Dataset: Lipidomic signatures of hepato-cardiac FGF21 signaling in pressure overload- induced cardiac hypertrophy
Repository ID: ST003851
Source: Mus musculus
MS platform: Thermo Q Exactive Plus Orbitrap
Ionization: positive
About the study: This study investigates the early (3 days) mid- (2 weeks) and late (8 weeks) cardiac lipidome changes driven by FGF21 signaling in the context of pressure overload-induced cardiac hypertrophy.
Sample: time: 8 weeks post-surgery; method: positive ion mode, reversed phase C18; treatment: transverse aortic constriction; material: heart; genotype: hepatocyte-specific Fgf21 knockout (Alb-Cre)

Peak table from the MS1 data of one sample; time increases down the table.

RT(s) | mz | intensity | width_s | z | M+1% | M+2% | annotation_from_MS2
559 | 774.6027 | 6.4e6 | 17 | 1 | 46 | - |
559 | 891.6601 | 3.2e6 | 15 | 1 | 61 | 20 |
559 | 771.6394 | 2.8e6 | 13 | 1 | 46 | - | SM 39:2;O2, C44H87N2O6P [M+H]+
559 | 752.5602 | 2.4e6 | 11 | 1 | 42 | - |
559 | 770.5718 | 1.7e6 | 13 | 1 | 53 | - |
559 | 294.3155 | 1.3e6 | 9 | - | - | - |
559 | 635.5406 | 1.2e6 | 11 | - | - | - |
559 | 385.2739 | 1.0e6 | 11 | - | - | - |
559 | 392.2925 | 1.0e6 | 7 | - | - | - |
561 | 794.6067 | 1.7e6 | 15 | 1 | 48 | - | PC O-38:5, C46H84NO7P [M+H]+
563 | 720.5915 | 4.4e6 | 17 | 1 | 48 | 13 | PC O-32:0, C40H82NO7P [M+H]+
563 | 264.2182 | 2.4e6 | 162 | - | - | - |
563 | 236.1868 | 9.0e5 | 170 | - | - | - |
564 | 802.5760 | 3.5e6 | 11 | 1 | 55 | - | C47H81NO7P+
564 | 534.5256 | 2.8e6 | 9 | 1 | 36 | - | Cer 35:1;O2, C35H69NO3 [M+H-H2O]+
564 | 798.5420 | 1.7e6 | 23 | 1 | 53 | - |
566 | 552.5361 | 2.0e6 | 9 | - | - | - |
568 | 806.5710 | 1.3e7 | 11 | 1 | 52 | 13 |
576 | 824.6179 | 4.0e6 | 15 | 1 | 49 | 14 | C47H87NO8P+
578 | 746.6074 | 2.1e6 | 25 | 1 | 48 | - |
587 | 778.5761 | 5.3e6 | 13 | 1 | 50 | - |
593 | 770.6065 | 8.5e5 | 13 | - | - | - |
595 | 794.5706 | 1.8e7 | 11 | 1 | 50 | 14 |
595 | 816.5525 | 1.0e6 | 11 | 1 | 53 | - |
595 | 909.6706 | 9.4e5 | 11 | - | - | - |
596 | 702.5443 | 3.1e6 | 13 | 1 | 45 | - |
598 | 770.5705 | 4.3e6 | 11 | 1 | 38 | - | C43H81NO8P+
598 | 235.1918 | 2.6e6 | 15 | - | - | - |
600 | 800.6176 | 3.4e6 | 17 | 1 | 50 | - | C45H87NO8P+
606 | 752.5604 | 1.9e7 | 12 | 1 | 44 | 11 |
606 | 774.5421 | 9.7e5 | 12 | 1 | 54 | - |
606 | 867.6605 | 8.9e5 | 12 | - | - | - |
610 | 838.6335 | 2.9e6 | 15 | 1 | 53 | - |
610 | 235.1918 | 2.6e6 | 15 | - | - | - |
612 | 862.6334 | 3.8e6 | 15 | 1 | 55 | 16 | PC 42:6, C50H88NO8P [M+H]+
612 | 782.5705 | 2.5e6 | 13 | 1 | 47 | - |
613 | 759.6389 | 3.7e7 | 15 | 1 | 46 | 12 | SM 38:1;O2, C43H87N2O6P [M+H]+
613 | 778.5756 | 1.2e7 | 13 | 1 | 50 | 13 |
613 | 781.6205 | 1.6e6 | 17 | 1 | 48 | - |
613 | 785.6542 | 1.2e6 | 15 | - | - | - |
619 | 772.6229 | 1.1e6 | 24 | 1 | 56 | - |
626 | 762.6021 | 1.1e7 | 17 | 1 | 46 | 13 | PC 34:0, C42H84NO8P [M+H]+
626 | 820.5865 | 8.9e5 | 8 | - | - | - |
636 | 728.5601 | 1.3e7 | 15 | 1 | 47 | 11 |
637 | 811.6699 | 7.3e6 | 13 | 1 | 51 | 13 | SM 42:3;O2, C47H91N2O6P [M+H]+
637 | 754.5760 | 1.1e6 | 13 | - | - | - |
639 | 184.0737 | 2.3e6 | 19 | - | - | - |
641 | 788.6175 | 8.7e7 | 19 | 1 | 48 | 12 | PC 36:1, C44H86NO8P [M+H]+
641 | 785.6547 | 8.4e6 | 15 | 1 | 54 | 13 | SM 40:2;O2, C45H89N2O6P [M+H]+
643 | 810.5996 | 2.0e6 | 28 | 1 | 51 | - |
643 | 790.5759 | 1.2e6 | 13 | 1 | 51 | - |
643 | 780.5921 | 1.1e6 | 15 | 1 | 57 | - |
649 | 796.5862 | 1.7e6 | 13 | 1 | 60 | - |
650 | 820.5862 | 2.2e6 | 11 | 1 | 45 | - | PE 42:6, C47H82NO8P [M+H]+
656 | 235.1918 | 2.5e6 | 49 | - | - | - |
662 | 177.1237 | 1.6e6 | 190 | - | - | - |
662 | 838.6336 | 8.4e5 | 19 | - | - | - |
664 | 730.5756 | 9.3e5 | 15 | - | - | - |
665 | 720.5546 | 1.6e6 | 15 | 1 | 44 | - | PE 34:0, C39H78NO8P [M+H]+
669 | 814.6334 | 3.5e6 | 34 | 1 | 49 | 14 | PC 38:2, C46H88NO8P [M+H]+
673 | 264.2182 | 2.2e6 | 36 | - | - | - |
675 | 235.1918 | 2.6e6 | 21 | - | - | - |
675 | 778.5759 | 9.9e5 | 17 | 1 | 54 | - |
686 | 746.5707 | 5.2e6 | 15 | 1 | 42 | 12 |
703 | 799.6700 | 8.3e5 | 17 | - | - | - |
705 | 235.1918 | 2.8e6 | 19 | - | - | - |
707 | 773.6544 | 7.4e6 | 17 | 1 | 45 | 12 | SM 39:1;O2, C44H89N2O6P [M+H]+
733 | 830.6072 | 9.2e5 | 13 | - | - | - |
735 | 780.5915 | 9.0e5 | 13 | - | - | - |
736 | 804.5915 | 1.3e7 | 15 | 1 | 50 | 13 | C47H83NO7P+
738 | 264.2182 | 2.4e6 | 48 | - | - | - |
738 | 826.5734 | 1.0e6 | 17 | 1 | 50 | - |
742 | 799.6701 | 2.0e6 | 19 | 1 | 51 | - | SM 41:2;O2, C46H91N2O6P [M+H]+
742 | 802.6334 | 1.0e6 | 30 | 1 | 57 | - |
755 | 177.1237 | 1.7e6 | 67 | - | - | - |
779 | 177.1237 | 1.7e6 | 28 | - | - | - |
783 | 730.5758 | 1.4e6 | 11 | - | - | - |
787 | 780.5916 | 5.3e6 | 8 | - | - | - |
787 | 835.6678 | 1.6e6 | 8 | - | - | - |
788 | 813.6857 | 7.5e7 | 8 | 1 | 49 | 14 | SM 42:2;O2, C47H93N2O6P [M+H]+
788 | 806.6079 | 1.8e6 | 6 | - | - | - |
788 | 285.3345 | 9.5e5 | 73 | - | - | - |
790 | 787.6703 | 1.2e8 | 8 | 1 | 49 | 13 |
790 | 184.0737 | 6.7e6 | 9 | - | - | - |
790 | 809.6521 | 1.6e6 | 8 | - | - | - |
790 | 340.3939 | 1.1e6 | 24 | - | - | - |
792 | 368.4253 | 5.1e6 | 35 | - | - | - |
792 | 701.6203 | 2.2e6 | 17 | 1 | 48 | - |
792 | 681.6515 | 1.9e6 | 15 | 1 | 49 | - |
792 | 816.7201 | 1.6e6 | 15 | 1 | 48 | - |
794 | 816.6491 | 9.1e6 | 9 | 1 | 49 | 14 | PC 38:1, C46H90NO8P [M+H]+
794 | 790.6338 | 2.5e6 | 8 | 1 | 48 | - | PC 36:0, C44H88NO8P [M+H]+
796 | 756.5916 | 5.8e6 | 7 | - | - | - |
796 | 235.1919 | 2.9e6 | 91 | - | - | - |
800 | 264.2183 | 2.4e6 | 52 | - | - | - |
803 | 162.1126 | 9.5e5 | 175 | - | - | - |
805 | 369.4286 | 1.5e6 | 35 | - | - | - |
807 | 698.2562 | 2.1e6 | 9 | 1 | 64 | - |
811 | 685.6255 | 1.0e6 | 31 | - | - | - |
811 | 983.8768 | 9.3e5 | 35 | - | - | - |
813 | 801.6859 | 3.7e7 | 7 | 1 | 51 | 13 |
813 | 235.1919 | 3.4e6 | 18 | - | - | - |
813 | 177.1238 | 2.0e6 | 33 | - | - | - |
814 | 800.7255 | 1.4e6 | 35 | - | - | - |
816 | 264.2182 | 2.7e6 | 24 | - | - | - |
818 | 638.6092 | 8.5e5 | 47 | - | - | - |
823 | 162.1124 | 1.1e6 | 40 | - | - | - |
829 | 815.7014 | 3.6e7 | 9 | 1 | 51 | 14 | SM 42:1;O2, C47H95N2O6P [M+H]+
829 | 837.6834 | 1.8e6 | 7 | - | - | - |
831 | 778.5548 | 3.9e6 | 55 | - | - | - |
831 | 264.2181 | 2.9e6 | 7 | - | - | - |
831 | 221.1762 | 2.9e6 | 204 | - | - | - | C12H21N4+
836 | 779.5583 | 1.9e6 | 57 | - | - | - |
838 | 772.2751 | 3.9e6 | 7 | 1 | 66 | 43 |
849 | 264.2182 | 3.0e6 | 26 | - | - | - |
850 | 177.1237 | 2.3e6 | 36 | - | - | - |
850 | 162.1125 | 1.3e6 | 43 | - | - | - |
858 | 221.1762 | 3.2e6 | 22 | - | - | - |
860 | 846.2939 | 4.3e6 | 7 | - | - | - |
876 | 812.6555 | 2.6e8 | 7 | 1 | 57 | - |
876 | 795.6296 | 2.5e8 | 7 | - | - | - |
876 | 221.1762 | 4.8e6 | 74 | - | - | - |
876 | 264.2182 | 4.0e6 | 25 | - | - | - |
876 | 243.1897 | 1.3e6 | 341 | - | - | - |
876 | 236.1867 | 1.2e6 | 221 | - | - | - |
876 | 238.2026 | 1.2e6 | 546 | - | - | - |
876 | 228.1786 | 1.1e6 | 352 | - | - | - |
876 | 211.1917 | 1.1e6 | 523 | - | - | - |
876 | 243.1857 | 9.2e5 | 183 | - | - | - |
876 | 269.1761 | 9.0e5 | 124 | - | - | - |
876 | 340.3938 | 8.8e5 | 31 | - | - | - |
876 | 161.1156 | 8.6e5 | 130 | - | - | - |
876 | 224.1837 | 8.5e5 | 101 | - | - | - |
876 | 163.0868 | 8.5e5 | 127 | - | - | - |
876 | 202.1188 | 8.1e5 | 73 | - | - | - |
879 | 920.3128 | 3.1e6 | 9 | 1 | 93 | 63 |
881 | 647.5043 | 1.4e7 | 7 | 1 | 47 | - |
885 | 162.1122 | 1.2e6 | 20 | - | - | - |
890 | 599.5049 | 1.2e8 | 7 | 1 | 42 | 9 |
890 | 1467.0079 | 2.5e7 | 6 | 1 | 87 | 40 |
890 | 1449.9812 | 2.4e7 | 6 | 1 | 92 | 44 |
890 | 177.1237 | 2.8e6 | 43 | - | - | - |
890 | 800.7252 | 8.8e5 | 58 | - | - | - |
892 | 816.7203 | 1.6e6 | 27 | 1 | 54 | - |
896 | 995.3325 | 2.5e6 | 9 | 1 | 72 | - |
896 | 994.3318 | 2.5e6 | 9 | - | - | - |
903 | 918.7561 | 1.2e6 | 11 | - | - | - |
905 | 601.5203 | 8.9e6 | 7 | - | - | - |
906 | 162.1125 | 1.2e6 | 25 | - | - | - |
917 | 946.7841 | 4.0e6 | 13 | - | - | - |
917 | 162.1124 | 1.2e6 | 20 | - | - | - |
919 | 200.1839 | 9.0e5 | 264 | - | - | - |
923 | 896.7716 | 3.6e7 | 5 | 1 | 62 | - | TG 54:6, C57H98O6 [M+NH4]+
923 | 870.7559 | 8.4e6 | 7 | 1 | 63 | - | TG 52:5, C55H96O6 [M+NH4]+
926 | 920.7717 | 1.3e7 | 5 | 1 | 68 | - |
926 | 946.7873 | 9.8e6 | 7 | - | - | - |
932 | 237.1236 | 8.4e5 | 295 | - | - | - |
932 | 924.6479 | 8.3e5 | 77 | - | - | - |
933 | 948.8006 | 4.2e6 | 13 | 1 | 66 | - |
939 | 872.7717 | 1.1e8 | 7 | 1 | 59 | - |
939 | 898.7872 | 8.6e7 | 5 | 1 | 61 | - | TG 54:5, C57H100O6 [M+NH4]+
939 | 970.8450 | 3.1e7 | 7 | - | - | - |
939 | 914.8186 | 2.9e7 | 7 | - | - | - |
939 | 940.8344 | 2.2e7 | 5 | - | - | - |
939 | 235.1918 | 5.5e6 | 129 | 1 | 15 | - |
939 | 186.1239 | 4.2e6 | 59 | - | - | - |
939 | 200.1397 | 2.3e6 | 57 | - | - | - |
939 | 150.0916 | 1.5e6 | 332 | - | - | - |
939 | 236.1867 | 1.4e6 | 245 | - | - | - |
939 | 205.1530 | 1.2e6 | 379 | - | - | - |
939 | 202.1189 | 1.2e6 | 180 | - | - | - |
939 | 340.3938 | 1.1e6 | 36 | - | - | - |
939 | 209.1844 | 1.0e6 | 291 | - | - | - |
939 | 224.1838 | 9.4e5 | 57 | - | - | - |
939 | 305.2450 | 8.8e5 | 27 | - | - | - |
939 | 269.1761 | 8.3e5 | 34 | - | - | - |
939 | 304.2020 | 8.3e5 | 29 | - | - | - |
941 | 264.2182 | 4.2e6 | 65 | - | - | - |
941 | 280.2132 | 1.8e6 | 268 | - | - | - |
941 | 792.5692 | 1.7e6 | 359 | - | - | - |
941 | 440.3585 | 1.5e6 | 357 | - | - | - |
941 | 1022.8762 | 1.3e6 | 11 | - | - | - |
941 | 261.2154 | 8.9e5 | 321 | - | - | - |
941 | 276.2263 | 8.2e5 | 29 | - | - | - |
942 | 922.7873 | 9.2e6 | 5 | 1 | 62 | - |
950 | 950.8175 | 1.3e6 | 9 | - | - | - |
955 | 874.7868 | 1.1e8 | 7 | 1 | 61 | - |
955 | 221.1762 | 4.8e6 | 68 | - | - | - | C12H21N4+
955 | 264.2182 | 4.7e6 | 27 | - | - | - |
955 | 484.3849 | 2.2e6 | 333 | - | - | - |
955 | 162.1126 | 1.4e6 | 39 | - | - | - |
955 | 207.1605 | 1.4e6 | 309 | - | - | - |
955 | 285.3345 | 1.2e6 | 154 | - | - | - |
955 | 293.2454 | 8.7e5 | 9 | - | - | - |
955 | 223.1553 | 8.4e5 | 66 | - | - | - |
955 | 254.1499 | 8.3e5 | 174 | - | - | - |
957 | 705.5200 | 1.0e6 | 354 | - | - | - |
957 | 340.3939 | 9.2e5 | 29 | - | - | - |
959 | 749.5462 | 9.9e5 | 272 | - | - | - |
959 | 793.5727 | 8.6e5 | 56 | - | - | - |
